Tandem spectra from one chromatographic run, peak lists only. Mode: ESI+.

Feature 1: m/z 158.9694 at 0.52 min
90.9462/9.4; 91.9561/7.2; 97.9692/10.9; 99.0437/7.9; 103.0733/9.4; 106.9939/25.7; 113.9615/41.8; 114.9345/8.7; 114.9703/7.9; 115.9786/12.1; 117.9367/6.4; 120.9621/7.9; 125.0018/100.0; 125.0931/6.7; 125.9598/17.8; 128.9520/28.5; 129.9517/9.2; 131.9732/99.5; 135.9442/12.6; 143.0110/10.6; 143.9132/3.2; 145.9626/8.4; 146.9588/60.2; 146.9825/8.7; 147.9654/7.2; 148.8923/5.7; 148.9805/8.9; 149.8637/2.7; 150.9692/11.4; 153.9552/32.9; 154.9676/6.9

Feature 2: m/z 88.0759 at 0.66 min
87.0446/14.3; 88.0758/100.0; 88.1131/4.6

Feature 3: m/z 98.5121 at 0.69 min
79.0541/18.8; 87.0052/100.0; 90.9451/10.1; 96.0089/72.2

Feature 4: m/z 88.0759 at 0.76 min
88.0408/12.8; 88.0752/100.0; 88.5246/18.8

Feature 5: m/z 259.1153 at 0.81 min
84.0452/3.6; 85.0999/5.8; 96.0735/1.1; 117.0523/4.0; 125.9925/2.4; 135.0782/3.6; 137.0086/1.1; 140.0403/3.3; 141.0071/2.3; 151.0181/3.9; 163.0073/4.7; 167.0174/1.3; 177.0078/3.8; 189.0461/3.0; 197.1253/3.5; 199.1678/7.7; 200.9481/3.5; 203.0119/3.8; 204.9980/5.3; 211.2040/3.4; 220.0379/1.6; 223.0517/2.7; 226.0431/2.9; 231.0081/2.4; 234.9530/2.4; 241.2177/2.9; 251.7257/3.5; 259.1151/100.0

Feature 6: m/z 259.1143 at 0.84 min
89.0241/2.9; 97.0664/5.9; 97.1005/5.2; 119.0843/3.4; 124.1199/3.3; 135.0477/6.3; 149.0127/4.6; 167.0202/2.1; 190.0366/3.5; 195.0762/4.2; 199.1637/2.8; 202.9986/1.9; 204.0008/5.1; 205.1954/5.0; 216.0453/2.2; 217.0901/3.5; 223.0501/3.5; 241.1750/4.7; 241.2229/2.1; 257.2238/3.8; 259.1152/100.0

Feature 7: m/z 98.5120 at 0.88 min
78.0375/24.2; 78.0746/11.3; 87.0049/29.9; 90.9447/6.7; 96.0095/100.0

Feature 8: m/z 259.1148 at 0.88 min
75.0415/2.9; 85.0648/2.9; 101.0605/2.8; 103.0741/2.9; 109.0975/3.6; 137.1277/2.6; 148.0629/3.4; 163.0500/2.9; 171.1311/3.3; 185.0317/2.4; 187.0595/3.4; 196.1486/3.5; 203.0051/2.7; 219.8816/2.5; 223.0670/2.9; 224.0550/1.8; 233.0699/3.8; 233.9801/2.3; 236.8720/1.5; 259.1156/100.0

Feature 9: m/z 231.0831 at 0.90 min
93.0565/6.0; 97.9891/5.8; 100.9282/2.7; 100.9840/4.6; 105.0464/5.8; 137.0112/4.8; 146.9673/9.0; 153.0066/5.8; 162.0621/5.6; 169.1583/3.2; 173.0562/3.4; 188.0676/4.6; 189.1133/5.1; 191.0359/4.1; 194.9517/4.4; 196.1303/5.3; 202.0519/4.9; 204.9441/4.1; 209.0310/5.3; 209.1117/6.1; 210.0304/4.4; 213.1740/8.2; 226.9564/5.3; 231.0841/100.0

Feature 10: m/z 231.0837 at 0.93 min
77.0579/5.1; 81.0699/3.9; 82.0688/5.4; 84.0832/4.9; 85.0997/4.0; 120.0615/6.7; 120.0891/2.1; 135.0404/8.6; 155.1194/6.1; 159.1034/6.5; 167.0208/4.4; 172.9549/4.9; 175.0272/4.7; 179.0310/8.1; 181.0242/9.5; 197.1507/6.3; 202.1438/4.0; 205.0322/7.5; 215.1294/6.0; 220.0171/3.9; 231.0849/100.0

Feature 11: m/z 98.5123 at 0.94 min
80.0216/15.5; 86.0059/19.5; 86.9981/21.8; 87.0468/10.5; 88.0242/13.2; 95.0113/14.5; 96.0096/100.0; 97.0092/16.4

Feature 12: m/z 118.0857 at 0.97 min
99.0426/11.3; 118.0860/100.0

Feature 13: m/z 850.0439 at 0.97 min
173.0818/3.1; 175.9952/4.0; 185.9493/4.8; 187.9447/2.5; 210.9186/3.0; 228.9092/2.3; 230.9276/5.6; 245.9374/20.4; 246.9230/6.4; 250.9060/3.0; 254.9693/3.2; 257.9413/3.5; 260.9354/2.8; 264.9384/3.4; 266.9183/2.4; 299.9284/3.7; 319.9349/2.3; 327.9162/2.4; 339.9377/6.7; 359.9527/2.3; 363.9697/2.3; 498.8885/2.8; 501.0128/2.6; 554.9315/2.5; 563.9569/4.0; 621.4838/2.3; 635.9616/2.5; 655.9752/4.8; 675.9826/7.0; 714.9054/3.9; 722.7357/2.3; 732.6511/3.0; 789.0949/2.3; 807.9984/100.0; 808.9991/21.0; 850.0339/17.5

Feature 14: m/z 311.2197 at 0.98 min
105.0683/76.8; 107.0863/46.4; 112.1174/100.0; 117.0715/48.2; 131.0831/23.2; 133.0848/73.2; 148.0537/53.6; 153.0419/64.3; 157.1047/83.9; 163.9915/50.0; 182.9772/73.2; 184.1762/64.3; 198.1580/35.7; 200.8534/44.6; 203.0628/44.6; 206.2045/50.0; 217.0502/96.4; 217.1888/66.0; 219.1216/44.6; 219.8491/42.8; 220.0547/42.8; 236.0031/42.8; 263.0304/44.6; 266.9494/37.5; 268.0583/48.2; 280.9496/35.7; 299.1237/33.9; 302.9476/46.4; 305.1593/46.4; 307.1664/50.0; 309.1284/53.6; 309.2027/37.5

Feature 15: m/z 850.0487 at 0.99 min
149.9476/2.4; 153.9876/4.1; 182.9721/3.3; 212.9162/3.0; 232.9165/2.5; 236.9607/3.8; 245.9374/8.0; 246.9233/8.5; 248.9090/2.7; 263.9532/3.0; 266.9267/2.4; 274.9775/2.2; 275.9598/3.0; 319.9435/3.1; 322.9811/2.4; 344.9420/2.4; 357.9596/2.7; 359.9371/2.3; 411.9410/3.3; 447.9615/2.6; 449.9523/3.2; 471.9652/3.2; 472.9534/2.7; 500.0081/2.3; 543.9624/5.6; 544.9780/2.5; 550.7873/2.3; 563.9552/5.1; 583.9675/2.5; 655.9839/6.6; 675.9828/11.8; 676.9885/2.4; 807.9192/7.4; 808.0015/100.0; 809.0046/16.0; 809.9948/4.6

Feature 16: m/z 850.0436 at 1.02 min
175.9952/2.3; 180.9745/2.3; 212.9191/3.3; 227.9292/2.6; 227.9756/2.1; 243.9479/2.4; 245.9382/14.8; 246.9203/8.6; 247.9315/5.1; 248.9157/3.6; 250.9137/1.9; 268.9216/1.8; 295.0029/1.9; 299.9316/2.4; 309.9516/2.2; 315.9485/2.4; 319.9360/5.8; 320.9126/2.3; 338.9210/2.2; 340.9330/2.7; 359.9415/2.9; 391.9697/1.9; 451.9485/2.8; 460.9836/2.8; 534.9861/2.0; 543.9655/3.2; 561.9943/2.0; 563.9673/1.9; 588.0524/1.8; 675.9858/9.6; 676.9908/2.3; 693.9932/10.7; 807.9101/4.9; 808.0003/100.0; 809.0106/13.7; 850.0510/23.6

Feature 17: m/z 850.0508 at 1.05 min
165.9398/2.3; 175.9896/4.7; 182.9670/3.6; 210.9208/3.4; 212.9143/2.4; 218.9711/2.4; 227.9290/2.2; 230.9259/2.3; 245.0098/3.6; 245.9358/7.2; 246.9202/4.8; 247.9631/2.2; 262.9345/2.2; 264.9338/3.1; 289.0248/3.2; 319.9209/2.3; 319.9547/3.4; 324.9302/3.3; 359.9454/2.4; 429.9520/5.8; 431.9462/3.0; 513.9604/2.4; 523.9565/5.2; 563.9593/6.7; 583.9741/3.5; 615.9811/2.5; 635.9839/2.4; 655.9880/7.1; 675.9739/16.0; 678.0044/2.3; 693.9872/3.6; 694.9841/4.0; 782.2804/2.5; 808.0005/100.0; 809.0012/7.6; 850.0453/11.6

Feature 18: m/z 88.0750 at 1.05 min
87.0452/24.9; 88.0468/13.5; 88.0764/100.0; 88.1118/8.6

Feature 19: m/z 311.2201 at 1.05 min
87.0420/9.2; 97.0395/9.4; 117.0709/9.4; 121.0976/7.7; 137.1288/6.0; 147.0320/12.5; 149.0199/12.8; 156.9743/8.0; 158.9950/8.7; 161.0625/6.0; 169.1282/9.2; 177.1282/7.7; 181.1280/4.8; 187.0538/4.1; 188.8947/7.7; 191.0319/8.0; 193.0653/7.0; 193.1548/9.4; 213.1775/5.5; 219.0512/6.3; 225.0149/8.7; 253.2186/9.6; 259.1084/8.2; 263.8694/6.7; 264.2181/6.0; 265.9057/4.6; 266.8846/9.9; 267.2044/5.1; 279.1356/5.8; 283.8926/8.0; 293.0679/4.1; 306.9926/8.9; 307.1749/10.6; 308.9553/6.7; 309.2049/19.5; 311.2182/100.0

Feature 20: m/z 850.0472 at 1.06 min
104.0291/2.4; 129.0571/2.2; 181.9859/3.0; 182.9709/4.2; 183.9540/2.8; 209.9453/2.2; 211.0389/2.2; 212.9151/4.8; 232.9344/2.6; 234.9645/3.3; 243.9411/2.7; 245.9323/5.8; 246.9199/6.5; 247.0053/2.3; 247.9333/5.8; 266.9193/3.1; 293.1074/3.5; 297.9244/3.2; 298.9301/2.4; 299.9265/3.9; 319.9301/3.2; 334.9830/2.3; 337.9429/2.6; 339.9367/3.0; 359.9616/2.3; 389.9317/2.7; 411.9334/4.2; 431.9548/6.0; 543.9578/6.2; 563.9759/3.5; 675.9762/11.1; 693.9929/5.5; 696.0071/3.2; 808.0012/100.0; 809.0021/14.0; 850.0439/8.3

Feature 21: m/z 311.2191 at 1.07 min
102.0932/7.4; 112.1187/10.4; 134.0900/9.8; 139.1507/10.7; 143.1078/10.4; 159.1120/8.3; 172.1441/14.2; 174.9857/9.5; 191.1145/16.6; 195.0433/7.1; 205.8867/9.5; 207.0169/10.4; 210.1887/7.7; 213.9224/11.8; 216.9155/7.4; 220.8826/14.2; 221.1959/7.1; 230.9579/11.5; 239.1389/10.9; 245.1033/6.8; 254.9638/17.5; 267.0545/11.8; 268.9205/10.9; 276.2028/14.5; 283.0228/8.6; 284.7171/13.0; 284.8855/8.9; 286.1116/9.5; 292.2117/9.5; 293.2522/8.0; 297.9159/7.4; 309.1262/17.5; 309.1654/9.8; 309.2053/52.1; 309.2792/7.7; 311.2187/100.0

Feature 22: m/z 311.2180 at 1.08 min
100.0753/10.7; 104.0412/12.7; 133.0613/15.0; 149.1284/9.7; 151.1461/6.7; 169.0169/9.0; 181.0491/8.0; 191.1088/8.3; 195.0161/9.3; 195.1156/11.3; 197.0705/10.3; 202.8714/9.3; 205.1904/13.3; 206.9291/7.3; 213.0501/13.3; 223.1098/11.7; 230.0480/11.3; 233.2091/11.0; 267.9612/10.3; 269.1760/16.0; 282.8889/10.0; 287.9383/9.0; 292.0755/9.0; 294.0760/8.0; 309.1362/7.7; 309.2116/22.3; 311.2193/100.0

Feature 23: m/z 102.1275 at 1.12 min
88.0230/32.4; 88.9515/8.6; 91.0463/8.4; 97.0298/39.9; 102.1295/100.0

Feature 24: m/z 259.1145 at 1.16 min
95.0848/3.3; 97.1012/3.5; 120.0883/3.6; 130.9993/2.9; 134.0127/2.7; 134.0873/2.0; 137.0152/4.1; 141.1216/4.1; 155.1382/4.0; 161.9427/5.9; 179.9991/2.1; 181.0388/1.6; 184.9884/5.9; 195.0184/2.6; 199.1622/3.2; 204.9986/2.1; 225.0071/3.2; 227.0182/3.4; 234.9561/2.2; 236.8860/2.5; 238.0577/1.8; 241.1608/2.8; 243.1344/2.8; 243.2140/1.9; 248.0872/3.1; 249.0181/2.2; 257.1017/3.4; 259.1153/100.0

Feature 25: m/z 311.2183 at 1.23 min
82.9455/6.5; 100.1106/7.1; 103.0413/7.8; 133.0831/8.2; 151.0929/10.2; 193.1271/5.2; 201.1282/4.5; 205.0143/6.9; 209.9669/7.6; 211.1153/5.4; 226.9104/5.2; 226.9906/8.4; 228.9975/7.4; 237.8723/4.3; 239.1264/6.3; 243.0536/6.1; 245.0673/8.4; 245.2243/5.2; 255.0401/4.8; 266.9093/5.8; 267.9828/4.1; 275.0467/6.7; 275.1194/6.5; 283.0982/5.2; 289.1093/5.4; 292.1957/5.6; 293.0595/6.5; 293.2141/5.0; 294.1776/7.4; 294.9231/5.8; 301.8885/6.7; 302.9471/9.1; 306.9393/5.2; 309.2055/22.1; 309.2811/14.9; 311.2212/100.0

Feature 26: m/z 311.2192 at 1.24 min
83.0852/5.4; 89.0571/6.0; 95.0843/11.2; 101.0584/9.1; 101.0834/6.2; 107.0674/6.2; 117.0935/9.7; 163.0947/9.9; 163.1441/6.4; 164.9858/7.2; 168.0588/5.2; 177.0870/6.6; 181.0533/5.0; 181.1105/7.0; 184.9873/6.2; 187.1474/5.0; 192.9566/3.7; 195.0580/5.0; 203.0632/3.9; 234.9549/5.8; 236.8787/6.2; 237.0999/6.6; 237.1343/7.4; 244.8795/5.6; 249.1257/7.0; 249.2397/7.2; 265.0566/5.8; 266.1018/4.1; 282.9096/4.8; 288.1539/5.6; 289.1678/6.6; 295.0328/7.8; 295.2393/7.0; 303.2799/4.5; 309.2012/12.8; 311.2182/100.0

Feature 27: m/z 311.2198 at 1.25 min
81.0690/5.9; 101.0584/7.9; 107.0858/7.5; 136.9508/4.0; 137.1348/6.8; 149.1288/6.0; 153.1225/10.6; 156.9959/3.7; 162.9171/3.3; 164.9847/4.6; 175.0307/7.7; 176.9748/8.6; 181.0406/6.9; 184.9846/4.6; 202.9842/4.9; 206.9930/4.9; 211.1061/3.7; 223.2283/5.9; 237.1600/6.0; 255.2130/4.6; 263.0471/7.1; 265.8897/4.0; 269.2823/3.8; 277.2200/5.7; 279.2406/5.5; 282.8857/4.6; 286.1017/8.6; 288.9992/10.1; 292.9014/5.5; 294.9172/4.6; 297.1591/5.3; 304.1122/6.2; 306.9333/2.7; 309.1294/5.5; 309.2044/12.4; 311.2175/100.0

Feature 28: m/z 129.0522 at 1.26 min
83.0832/5.5; 88.9508/5.7; 99.0432/2.8; 102.0146/5.7; 123.0296/9.7; 127.0329/8.3; 129.0514/100.0

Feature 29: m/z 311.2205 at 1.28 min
89.0584/4.4; 113.9591/4.2; 118.9964/3.3; 129.0530/3.2; 133.0829/9.6; 139.1542/6.0; 153.0425/5.3; 159.0776/3.6; 165.0517/4.8; 174.9884/5.0; 177.1171/7.2; 184.9895/6.2; 189.9791/5.9; 195.1219/5.3; 197.1866/3.9; 217.1396/4.7; 220.9290/4.1; 227.0379/3.3; 233.1084/9.2; 236.9474/7.2; 238.9016/5.3; 239.1569/3.3; 245.8963/5.0; 254.0113/5.0; 263.8883/3.8; 282.8368/6.6; 283.1700/5.7; 284.0417/4.7; 289.2711/5.3; 291.1143/2.6; 293.1748/11.4; 293.2061/3.9; 309.1415/4.4; 309.2029/32.3; 311.2195/100.0

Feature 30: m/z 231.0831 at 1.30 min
84.9590/8.8; 105.0448/9.7; 142.9977/9.4; 143.0365/10.6; 153.9531/8.5; 158.0263/7.9; 159.0288/13.0; 171.1324/9.1; 173.0134/11.5; 179.0023/5.8; 184.1277/7.9; 185.0788/14.6; 207.0151/8.5; 209.9805/6.1; 217.0710/7.9; 231.0853/100.0

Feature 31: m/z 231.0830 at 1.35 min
90.9494/5.4; 100.9890/8.7; 131.0325/4.2; 131.9717/9.9; 148.0281/7.9; 152.0788/10.1; 153.0952/11.5; 171.1489/12.7; 176.9854/9.0; 198.1363/4.5; 203.9968/9.3; 213.0188/5.9; 213.1762/10.7; 227.1107/12.1; 229.0630/5.9; 231.0830/100.0

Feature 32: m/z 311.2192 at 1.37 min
87.0419/6.8; 125.0942/7.4; 131.0463/7.0; 133.0891/6.0; 150.9764/5.7; 171.0713/6.6; 176.0609/8.1; 179.0028/8.1; 183.1169/6.4; 188.0466/7.2; 207.0936/9.6; 208.0454/5.5; 209.9642/4.5; 217.9386/5.5; 218.0144/6.0; 229.1571/7.2; 235.0070/6.8; 238.9465/5.7; 252.7987/5.1; 253.2477/3.4; 255.9310/6.2; 267.1504/3.8; 272.9357/9.6; 272.9606/5.7; 283.8867/6.4; 293.2166/4.9; 294.1774/10.6; 295.8966/6.4; 309.1026/7.2; 309.1629/5.7; 309.2082/23.0; 311.2191/100.0

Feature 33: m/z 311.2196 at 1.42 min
100.1138/6.6; 119.0707/6.3; 129.0523/7.4; 172.1355/5.0; 184.0181/7.7; 188.9403/9.3; 198.9801/10.6; 205.8890/4.2; 219.0664/5.8; 221.0953/9.5; 238.0220/6.9; 239.1593/4.8; 241.0103/6.9; 267.1195/4.8; 268.0630/7.4; 268.9225/11.6; 269.2840/7.9; 275.2763/9.8; 276.9523/9.5; 293.0246/5.3; 295.1022/8.2; 304.9360/9.0; 307.1671/6.6; 309.1772/6.3; 309.2063/5.3; 311.2194/100.0

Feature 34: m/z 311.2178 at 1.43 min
85.1035/8.0; 87.0412/8.2; 100.8802/6.3; 116.9930/9.9; 145.0662/5.6; 175.9937/4.1; 181.0428/4.8; 203.0006/11.4; 203.1711/3.6; 204.1109/12.1; 206.0155/6.5; 207.1001/9.9; 221.1359/6.1; 229.9687/7.5; 236.0495/6.1; 251.0763/8.5; 257.2218/6.8; 259.0218/7.5; 265.1304/10.2; 266.8769/5.3; 267.8883/6.3; 309.1138/5.8; 309.1917/8.7; 309.2141/6.5; 311.2169/100.0

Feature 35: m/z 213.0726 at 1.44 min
80.9941/10.5; 84.9611/20.4; 89.0590/17.3; 95.0479/10.2; 97.1026/8.0; 129.0907/3.4; 133.1026/10.2; 134.0396/10.8; 141.0019/19.1; 143.9995/11.7; 151.0932/12.7; 153.0103/17.3; 158.0234/9.3; 162.0073/23.5; 168.1348/9.6; 169.0190/11.4; 173.0370/12.0; 185.0170/3.4; 195.1209/67.9; 196.1297/20.1; 197.1533/16.1; 198.0500/12.0; 213.0706/100.0

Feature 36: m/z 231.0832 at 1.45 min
95.0867/8.6; 150.0952/7.9; 152.0473/5.0; 153.0053/5.9; 159.0635/5.9; 160.9493/6.1; 174.9844/7.7; 176.9822/6.1; 178.0294/7.2; 185.0787/8.3; 187.0571/6.3; 191.1031/5.2; 195.0899/12.6; 195.1128/9.0; 203.9342/6.8; 206.9860/7.0; 207.9478/5.4; 208.0704/12.2; 208.9711/7.0; 209.0012/6.3; 209.0277/6.8; 210.7774/9.9; 212.1969/5.4; 212.9700/3.8; 214.0768/10.1; 223.0504/7.2; 231.0821/100.0

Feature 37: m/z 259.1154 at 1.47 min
81.0726/3.5; 97.0994/3.4; 111.1189/2.4; 129.0699/3.9; 130.0132/2.9; 132.0056/3.4; 133.0205/2.5; 133.1056/2.5; 133.8407/2.0; 135.0532/6.3; 136.8720/2.7; 142.9790/5.3; 145.0984/3.8; 161.9102/2.4; 167.0238/4.4; 169.1611/4.1; 170.0601/4.3; 176.9362/2.9; 183.0343/4.8; 199.1718/3.4; 203.0040/7.8; 212.1367/4.9; 215.1666/2.2; 223.0296/3.6; 223.1261/2.2; 233.0461/3.6; 235.9584/4.9; 237.1380/3.8; 241.1800/3.5; 248.9364/3.5; 249.0664/3.7; 252.8990/3.8; 257.2495/2.1; 259.1138/100.0

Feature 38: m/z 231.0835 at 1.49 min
89.0609/7.7; 115.0523/5.7; 124.9901/4.9; 131.9778/7.1; 132.9807/4.9; 155.0130/5.3; 155.9764/5.5; 158.0322/6.9; 160.0709/5.1; 161.0094/7.3; 171.1345/5.9; 175.0989/6.9; 179.0285/7.1; 181.0369/6.7; 191.0231/9.9; 191.0457/5.5; 192.0160/5.3; 200.1682/6.3; 206.9789/6.1; 211.1142/12.4; 212.2066/9.3; 213.0163/3.9; 214.9931/7.1; 215.0956/6.5; 221.0289/3.9; 223.0419/4.1; 231.0843/100.0

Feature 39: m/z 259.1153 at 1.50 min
81.0717/4.3; 83.0837/3.1; 110.1032/1.1; 120.9977/2.2; 127.0333/3.1; 129.0520/3.6; 137.0130/3.1; 139.0743/2.3; 141.1170/3.4; 142.0785/2.1; 143.0776/1.9; 151.1455/2.9; 155.0215/2.8; 157.0781/3.7; 167.0221/4.7; 173.0347/2.7; 174.9882/2.5; 179.0278/3.1; 179.1421/1.9; 187.0310/2.2; 199.1727/6.4; 202.9987/3.2; 204.9881/4.4; 218.7544/1.3; 218.9604/2.7; 223.0466/1.9; 223.2072/2.8; 225.1839/2.2; 237.0213/1.6; 237.0653/1.5; 237.9343/2.2; 241.0530/2.4; 241.1445/2.0; 257.0961/1.9; 257.2528/2.2; 259.1148/100.0

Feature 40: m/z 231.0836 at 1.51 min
81.0686/9.0; 83.0849/5.7; 109.0325/6.1; 116.0009/6.7; 127.0363/6.3; 132.9523/6.1; 137.0119/14.9; 138.0527/5.0; 153.0047/7.4; 163.9745/5.7; 174.9920/8.4; 184.9357/7.8; 185.0795/8.2; 186.1002/9.9; 193.1281/5.5; 195.1494/5.0; 196.9477/7.1; 199.9355/4.8; 206.9855/4.2; 209.0343/7.4; 210.0174/7.4; 212.1610/5.9; 215.0925/4.4; 217.9273/7.4; 220.1212/10.7; 221.0670/6.5; 223.0481/8.0; 229.1049/6.9; 231.0822/100.0

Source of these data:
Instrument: maXis
Run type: blank
Method: RP C18 LC-MS/MS positive, maXis qTOF
Study: AMG 500 antibiotics 09222016
Accession: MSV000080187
